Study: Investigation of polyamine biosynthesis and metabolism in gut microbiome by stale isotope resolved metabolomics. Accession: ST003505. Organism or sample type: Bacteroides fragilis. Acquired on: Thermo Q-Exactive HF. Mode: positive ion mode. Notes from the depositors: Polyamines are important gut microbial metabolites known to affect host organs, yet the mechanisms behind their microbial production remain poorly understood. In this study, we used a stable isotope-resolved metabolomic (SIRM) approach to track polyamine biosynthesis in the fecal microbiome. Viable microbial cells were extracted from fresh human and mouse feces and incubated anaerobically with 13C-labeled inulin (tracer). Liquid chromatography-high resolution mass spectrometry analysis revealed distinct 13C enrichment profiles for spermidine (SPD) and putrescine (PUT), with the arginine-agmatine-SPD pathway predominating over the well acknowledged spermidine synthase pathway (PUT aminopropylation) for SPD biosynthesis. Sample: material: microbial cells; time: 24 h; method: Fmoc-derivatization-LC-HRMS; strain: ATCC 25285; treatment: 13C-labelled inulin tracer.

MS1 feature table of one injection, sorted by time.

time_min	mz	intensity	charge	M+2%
2.00	106.992	1.6e6	-	-
2.01	148.019	4.1e6	-	-
2.01	84.960	2.8e6	-	-
2.01	158.961	1.5e6	-	-
2.05	97.008	2.2e6	-	-
2.05	82.538	1.7e6	-	-
2.05	88.024	9.1e5	-	-
2.10	82.538	1.7e6	-	-
2.14	90.526	5.9e6	-	-
2.14	148.019	4.9e6	-	-
2.14	99.532	4.9e6	-	-
2.14	149.953	1.6e6	-	-
2.14	79.019	1.2e6	-	-
2.14	222.961	9.5e5	-	-
2.14	88.024	8.6e5	-	-
2.14	102.034	7.8e5	-	-
2.15	78.998	2.1e6	-	-
2.17	84.960	2.8e6	-	-
2.17	97.008	2.6e6	-	-
2.17	130.159	2.0e6	-	-
2.17	195.113	1.3e6	1	-
2.17	113.035	1.3e6	-	-
2.17	207.985	1.2e6	-	-
2.17	239.149	8.4e5	1	-
2.17	284.207	7.8e5	-	-
2.20	188.071	5.9e6	-	-
2.20	205.097	4.1e6	1	-
2.20	82.538	2.0e6	-	-
2.20	130.159	1.6e6	-	-
2.20	121.065	1.5e6	-	-
2.23	102.013	8.7e6	-	-
2.26	171.113	3.4e6	-	-
2.27	316.212	9.7e5	-	-
2.29	84.960	3.0e6	-	-
2.30	198.001	2.4e6	-	-
2.30	113.964	1.4e6	-	-
2.31	139.982	1.1e6	-	-
2.33	116.035	3.4e6	-	-
2.36	97.008	2.1e6	-	-
2.37	101.080	1.6e6	1	-
2.40	88.024	8.3e5	-	-
2.44	116.035	2.7e6	-	-
2.45	118.087	1.8e6	-	-
2.46	148.019	4.3e6	-	-
2.47	82.538	1.7e6	-	-
2.49	84.960	2.8e6	-	-
2.50	97.008	2.2e6	-	-
2.54	148.019	3.7e6	-	-
2.54	98.513	1.5e6	-	-
2.54	84.960	2.8e6	-	-
2.56	116.035	2.5e6	-	-
2.56	106.992	2.2e6	-	-
2.56	125.003	7.7e5	-	-
2.61	102.013	8.3e6	-	-
2.64	97.008	2.3e6	-	-
2.66	101.080	1.6e6	-	-
2.69	98.513	1.5e6	-	-
2.70	148.019	4.3e6	-	-
2.70	99.532	4.1e6	-	-
2.70	82.538	2.0e6	-	-
2.71	84.960	2.7e6	-	-
2.72	151.950	9.6e5	1	-
2.73	130.159	1.8e6	-	-
2.73	130.967	8.5e5	-	-
2.73	179.990	7.7e5	-	-
2.76	84.960	2.8e6	-	-
2.79	262.119	1.0e6	1	-
2.83	97.008	1.9e6	-	-
2.85	82.538	1.8e6	-	-
2.88	84.960	2.9e6	-	-
2.89	88.024	8.9e5	-	-
2.91	78.998	2.1e6	-	-
2.92	90.526	5.0e6	-	-
2.92	82.538	2.2e6	-	-
2.96	101.080	1.7e6	1	-
2.98	130.159	1.9e6	-	-
3.01	148.019	4.2e6	-	-
3.01	229.118	1.9e6	1	-
3.01	316.212	1.2e6	1	-
3.02	328.233	1.6e6	1	-
3.02	300.202	8.5e5	-	-
3.05	283.175	1.5e6	-	-
3.06	97.008	1.9e6	-	-
3.08	130.159	1.7e6	-	-
3.12	88.024	8.1e5	-	-
3.13	90.526	4.1e6	-	-
3.13	97.008	1.9e6	1	-
3.14	261.124	6.8e6	1	-
3.18	130.159	1.6e6	-	-
3.20	84.960	2.8e6	-	-
3.20	121.065	1.1e6	-	-
3.25	97.008	2.0e6	-	-
3.26	90.526	5.1e6	-	-
3.26	148.019	4.2e6	-	-
3.26	84.960	2.6e6	-	-
3.26	263.139	2.2e6	-	-
3.26	130.159	1.7e6	-	-
3.26	82.538	1.6e6	-	-
3.28	205.097	2.1e6	1	-
3.28	97.008	1.7e6	-	-
3.29	84.960	2.6e6	-	-
3.36	84.960	2.6e6	-	-
3.36	130.159	1.5e6	-	-
3.36	298.134	9.3e5	1	-
3.40	82.538	1.8e6	-	-
3.46	84.960	2.5e6	-	-
3.49	130.159	1.7e6	-	-
3.49	344.208	1.3e6	1	-
3.50	102.013	8.4e6	-	-
3.52	82.538	1.8e6	-	-
3.53	98.513	1.5e6	-	-
3.55	82.538	1.7e6	-	-
3.56	327.202	3.4e6	1	-
3.57	344.228	5.0e6	1	3
3.57	372.259	4.2e6	-	-
3.57	130.159	1.6e6	-	-
3.59	349.183	1.6e6	1	-
3.60	263.103	1.4e6	1	-
3.60	88.024	8.7e5	-	-
3.61	82.538	1.8e6	-	-
3.61	294.861	8.9e5	3	-
3.62	183.078	9.5e5	2	-
3.63	172.006	1.8e6	-	-
3.63	116.035	1.4e6	-	-
3.65	84.960	2.5e6	-	-
3.65	292.443	8.5e5	-	-
3.66	292.192	1.2e6	-	-
3.67	106.992	1.7e6	-	-
3.68	277.118	1.3e6	-	-
3.69	97.008	1.4e6	-	-
3.71	82.538	1.9e6	-	-
3.74	290.792	8.0e5	-	-
3.76	82.538	1.8e6	-	-
3.77	84.960	2.5e6	-	-
3.78	290.591	1.1e6	-	-
3.79	229.101	2.6e6	1	6
3.80	181.097	1.5e6	1	-
3.84	286.134	1.4e6	-	-
3.87	82.538	2.2e6	-	-
3.88	393.210	2.1e6	-	-
3.88	205.091	1.4e6	2	-
3.88	111.039	1.0e6	-	-
3.88	88.024	9.5e5	-	-
3.89	416.286	5.6e6	1	4
3.89	371.228	4.6e6	1	3
3.89	132.102	8.1e5	-	-
3.92	82.538	2.1e6	-	-
3.97	262.098	9.1e5	-	-
3.99	84.961	2.0e6	-	-
4.08	219.113	6.7e6	1	-
4.08	258.124	2.3e6	1	-
4.08	313.397	2.1e6	-	-
4.08	277.155	1.2e6	1	-
4.08	427.266	7.8e5	-	-
4.08	118.984	7.7e5	-	-
4.09	320.951	2.4e6	-	-
4.09	97.008	1.1e6	-	-
4.10	313.598	2.1e6	-	-
4.11	320.700	3.2e6	2	-
4.12	243.134	7.2e6	1	-
4.12	460.312	5.4e6	-	-
4.12	437.236	2.1e6	-	-
4.12	118.087	1.4e6	-	-
4.12	227.104	1.3e6	2	-
4.12	331.108	9.7e5	1	-
4.13	415.254	5.3e6	1	4
4.13	261.124	4.2e6	-	-
4.13	332.872	3.0e6	3	-
4.13	391.746	1.1e6	-	-
4.13	276.076	9.9e5	2	-
4.13	313.799	9.0e5	-	-
4.14	98.513	1.6e6	-	-
4.15	461.315	1.1e6	1	-
4.15	391.495	9.5e5	2	-
4.17	106.992	2.0e6	-	-
4.19	97.008	9.5e5	-	-
4.22	336.175	1.2e6	-	-
4.25	82.538	2.0e6	-	-
4.25	244.076	1.9e6	-	-
4.26	357.716	1.8e6	2	-
4.27	88.024	9.3e5	-	-
4.29	89.060	1.0e6	-	-
4.30	357.215	4.1e6	-	-
4.31	459.280	4.4e6	1	5
4.31	504.338	4.2e6	1	6
4.31	216.081	3.1e6	1	-
4.31	249.117	1.2e6	2	-
4.32	184.086	1.7e6	-	-
4.33	102.013	8.4e6	-	-
4.33	356.711	1.1e6	-	-
4.34	334.178	3.7e6	-	-
4.34	481.262	2.2e6	-	-
4.35	166.086	1.4e6	-	-
4.35	317.129	1.0e6	1	-
4.35	336.123	9.1e5	1	-
4.37	175.081	2.4e6	-	-
4.42	309.182	1.1e6	-	-
4.44	271.130	1.0e6	-	-
4.46	503.306	2.6e6	1	7
4.46	525.289	1.1e6	1	-
4.48	520.333	6.5e6	1	6
4.48	548.364	2.7e6	-	-
4.49	277.118	2.5e6	-	-
4.49	380.886	8.0e5	3	-
4.55	99.532	6.4e6	-	-
4.55	82.538	2.2e6	-	-
4.55	118.087	1.5e6	-	-
4.55	186.589	1.1e6	-	-
4.58	88.024	9.8e5	-	-
4.59	312.150	5.2e6	1	-
4.59	569.315	8.5e5	-	-
4.60	564.359	4.9e6	1	7
4.60	265.097	3.2e6	1	-
4.60	592.390	1.8e6	1	-
4.60	547.333	1.7e6	1	-
4.62	293.143	7.9e5	-	-
4.64	204.123	1.2e6	-	-
4.65	120.081	2.3e6	-	-
4.67	316.129	1.1e6	-	-
4.69	636.416	8.0e5	-	-
4.69	312.165	8.0e5	-	-
4.70	190.086	1.6e6	1	-
4.70	296.183	8.9e5	2	-
4.71	608.385	2.3e6	1	7
4.71	130.065	1.0e6	-	-
4.72	591.359	8.2e5	-	-
4.74	132.531	2.0e6	-	-
4.77	255.044	9.2e5	-	-
4.78	222.071	2.3e6	-	-
4.79	278.061	2.7e6	1	-
4.79	251.023	1.6e6	1	-
4.79	118.087	1.5e6	-	-
4.80	132.531	3.0e6	-	-
4.80	250.066	2.9e6	1	-
4.80	227.050	2.7e6	1	-
4.80	199.055	1.3e6	-	-
4.80	209.039	1.2e6	1	-
4.80	530.298	1.2e6	1	-
4.80	177.022	9.9e5	-	-
4.80	186.044	9.4e5	2	-
4.80	141.536	8.4e5	-	-
4.83	208.097	1.4e6	1	-
4.83	246.044	1.3e6	-	-
4.83	652.411	8.4e5	-	-
4.84	318.196	8.8e5	2	-
4.88	311.139	1.5e6	-	-
4.91	346.134	6.4e6	1	2
4.91	171.560	6.4e6	2	-
4.91	183.068	3.8e6	2	-
4.91	218.212	1.9e6	-	-
4.91	264.102	1.5e6	2	-
4.92	180.565	1.2e6	-	-
4.93	82.538	2.2e6	-	-
4.93	351.113	1.4e6	1	-
4.93	323.118	8.9e5	1	-
4.94	356.191	2.1e6	-	-
4.94	228.232	1.4e6	-	-
4.94	384.223	1.4e6	1	-
4.94	329.081	1.4e6	1	-
4.94	160.052	1.3e6	2	-
4.94	200.521	8.4e5	3	-
4.95	88.024	8.8e5	-	-
4.96	300.278	1.5e6	2	-
4.98	238.108	2.1e6	1	-
5.00	206.081	3.2e6	-	-
5.00	82.538	2.3e6	-	-
5.02	130.159	2.0e6	-	-
5.02	118.087	1.5e6	-	-
5.07	262.238	8.5e5	-	-
5.09	109.102	1.7e6	1	-
5.10	284.139	3.6e6	1	-
5.10	176.089	8.1e5	-	-
5.11	314.166	2.0e6	1	-
5.11	88.024	8.6e5	-	-
5.12	94.046	9.3e5	-	-
5.14	106.992	1.7e6	-	-
5.14	178.057	1.1e6	2	-
5.16	400.218	4.5e6	1	4
5.16	135.081	1.8e6	-	-
5.16	428.249	1.8e6	1	-
5.16	299.149	1.6e6	1	-
5.16	344.207	8.0e5	1	-
5.16	321.131	7.7e5	1	-
5.17	102.034	2.9e6	-	-
5.17	82.538	2.6e6	-	-
5.17	111.039	2.4e6	-	-
5.17	98.512	1.6e6	-	-
5.17	143.997	1.5e6	-	-
5.17	165.076	1.2e6	-	-
5.17	81.521	1.1e6	-	-
5.17	355.196	8.9e5	-	-
5.21	88.024	8.4e5	-	-
5.23	214.066	4.1e6	1	13
5.23	82.538	2.7e6	-	-
5.23	574.286	1.6e6	1	-
5.23	186.071	1.2e6	-	-
5.23	204.081	1.1e6	1	12
5.23	232.076	8.8e5	1	16
5.24	118.087	1.4e6	-	-
5.24	445.746	7.9e5	-	-
5.26	98.512	1.6e6	-	-
5.27	445.246	1.8e6	1	-
5.27	118.087	1.5e6	1	-
5.29	102.510	1.2e6	-	-
5.30	243.088	1.6e6	1	10
5.30	88.024	8.1e5	-	-
5.33	399.223	9.6e5	-	-
5.34	444.244	5.7e6	-	-
5.34	472.275	1.2e6	1	-
5.34	113.964	1.2e6	-	-
5.37	84.960	2.1e6	-	-
5.37	449.199	8.3e5	-	-
5.39	82.538	2.3e6	-	-
5.39	146.060	4.2e6	1	-
5.39	98.513	1.9e6	-	-
5.39	271.060	8.8e5	1	-
5.41	247.144	2.9e6	-	-
5.41	88.024	1.0e6	-	-
5.41	118.065	8.3e5	-	-
5.45	82.538	2.8e6	-	-
5.45	101.079	1.7e6	-	-
5.50	488.270	6.1e6	1	4
5.50	130.159	2.0e6	-	-
5.50	222.113	1.7e6	-	-
5.50	94.046	1.4e6	-	-
5.50	516.302	1.1e6	1	-
5.51	111.039	3.4e6	-	-
5.51	102.034	2.9e6	-	-
5.55	79.019	2.2e6	-	-
5.55	98.512	1.8e6	-	-
5.55	488.229	1.5e6	1	-
5.56	90.526	8.3e6	-	-
5.56	376.187	1.1e6	-	-
5.57	88.024	1.4e6	-	-
5.57	339.170	8.0e5	1	-
5.60	82.538	3.0e6	1	-
5.60	397.187	9.7e5	1	-
5.61	79.018	2.4e6	-	-
5.61	178.079	1.5e6	-	-
5.61	118.087	1.5e6	-	-
5.61	560.327	8.3e5	-	-
5.61	346.155	8.3e5	1	-
5.62	266.060	7.5e6	1	-
5.62	532.296	4.7e6	1	-
5.62	91.055	2.0e6	-	-
5.62	379.124	8.4e5	-	-
5.62	449.182	8.0e5	1	-
5.63	238.066	5.9e6	1	6
5.63	356.107	4.4e6	1	-
5.64	289.076	1.8e6	1	-
5.65	220.055	4.1e6	-	-
5.65	111.039	2.4e6	-	-
5.66	257.060	1.1e6	1	-
5.67	234.044	1.3e6	-	-
5.67	144.081	1.0e6	-	-
5.67	410.244	1.0e6	-	-
5.67	275.070	8.0e5	-	-
5.68	102.013	7.2e6	-	-
5.69	602.264	8.2e5	1	-
5.70	300.171	1.8e6	-	-
5.70	113.964	1.4e6	-	-
5.71	162.091	1.1e6	-	-
5.73	349.191	8.3e6	1	2
5.73	576.323	3.0e6	-	-
5.73	451.198	2.0e6	-	-
5.75	111.039	2.2e6	-	-
5.76	323.176	7.9e5	1	-
5.77	367.202	1.2e6	1	-
5.78	342.264	2.6e6	1	-
5.78	326.177	1.5e6	1	-
5.79	102.510	1.5e6	-	-
5.79	118.087	1.4e6	-	-
5.80	351.207	1.2e6	-	-
5.80	88.024	1.1e6	-	-
5.81	307.144	8.7e5	1	-
5.84	278.178	1.8e6	-	-
5.84	106.992	1.6e6	-	-
5.84	620.349	1.4e6	1	12
5.85	525.253	1.2e6	-	-
5.87	441.202	8.2e6	1	-
5.87	466.234	7.8e5	1	-
5.88	88.024	1.2e6	-	-
5.88	467.193	9.1e5	-	-
5.88	362.166	7.9e5	-	-
5.89	219.174	7.6e6	-	-
5.90	328.181	1.1e6	1	-
5.91	256.069	2.9e6	1	-
5.91	539.252	2.2e6	1	9
5.91	452.182	1.3e6	1	-
5.91	247.246	1.0e6	-	-
5.91	179.576	8.8e5	-	-
5.92	191.084	9.6e5	2	-
5.93	220.178	1.3e6	-	-
5.94	261.160	8.6e6	1	-
5.94	538.248	6.7e6	-	-
5.94	246.243	6.2e6	-	-
5.94	391.165	1.3e6	1	-
5.94	468.250	8.9e5	1	-
5.94	355.165	7.9e5	1	-
5.96	603.231	3.4e6	1	12
